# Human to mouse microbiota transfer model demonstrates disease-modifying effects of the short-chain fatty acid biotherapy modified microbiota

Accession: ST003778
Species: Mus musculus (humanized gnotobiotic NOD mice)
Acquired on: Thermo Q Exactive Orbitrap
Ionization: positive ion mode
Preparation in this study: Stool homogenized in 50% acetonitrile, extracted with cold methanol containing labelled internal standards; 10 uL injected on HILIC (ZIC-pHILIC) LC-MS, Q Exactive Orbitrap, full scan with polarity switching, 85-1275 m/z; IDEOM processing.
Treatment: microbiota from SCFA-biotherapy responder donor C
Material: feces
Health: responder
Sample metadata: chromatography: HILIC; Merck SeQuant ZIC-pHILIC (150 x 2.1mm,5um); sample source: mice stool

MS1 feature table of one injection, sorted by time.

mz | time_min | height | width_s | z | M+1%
215.1394 | 8.92 | 4.0e6 | 30 | - | -
176.1286 | 8.94 | 5.1e6 | 37 | - | -
224.1286 | 8.94 | 3.5e6 | 19 | - | -
343.1502 | 8.94 | 2.9e6 | 25 | - | -
323.1604 | 8.94 | 2.7e6 | 20 | - | -
171.0951 | 8.94 | 2.1e6 | 11 | - | -
238.0935 | 8.94 | 1.6e6 | 18 | - | -
283.0794 | 8.94 | 1.5e6 | 51 | - | -
292.1912 | 8.94 | 1.4e6 | 22 | - | -
360.1286 | 8.94 | 1.4e6 | 23 | - | -
266.1243 | 8.94 | 1.2e6 | 22 | - | -
195.1134 | 8.94 | 1.1e6 | 5 | - | -
358.1636 | 8.94 | 1.1e6 | 13 | - | -
208.0974 | 8.95 | 4.6e6 | 23 | - | -
279.0958 | 8.95 | 2.2e6 | 19 | - | -
318.0980 | 8.95 | 1.9e6 | 16 | - | -
268.0813 | 8.95 | 1.6e6 | 54 | - | -
330.1823 | 8.95 | 1.3e6 | 46 | - | -
167.0819 | 8.95 | 1.3e6 | 45 | - | -
341.1838 | 8.95 | 1.2e6 | 9 | - | -
305.1497 | 8.95 | 1.2e6 | 59 | - | -
192.0775 | 8.95 | 1.1e6 | 16 | - | -
432.1978 | 8.97 | 2.5e6 | 46 | - | -
313.0898 | 8.97 | 1.7e6 | 29 | - | -
283.1652 | 8.97 | 1.1e6 | 59 | - | -
151.0618 | 8.98 | 1.4e6 | 14 | - | -
181.0724 | 8.98 | 1.3e6 | 12 | - | -
322.1281 | 8.98 | 1.1e6 | 19 | - | -
335.1602 | 8.98 | 1.1e6 | 33 | - | -
232.0821 | 8.98 | 1.0e6 | 19 | - | -
257.1338 | 9.00 | 1.7e6 | 17 | - | -
208.0644 | 9.01 | 5.1e6 | 46 | - | -
324.1441 | 9.01 | 2.3e6 | 48 | - | -
254.1240 | 9.01 | 1.9e6 | 28 | - | -
143.0818 | 9.01 | 1.7e6 | 15 | - | -
333.1447 | 9.01 | 1.7e6 | 16 | - | -
440.1774 | 9.01 | 1.3e6 | 15 | - | -
323.1968 | 9.01 | 1.2e6 | 26 | - | -
210.0878 | 9.03 | 3.9e6 | 19 | - | -
117.0548 | 9.03 | 3.8e6 | 22 | - | -
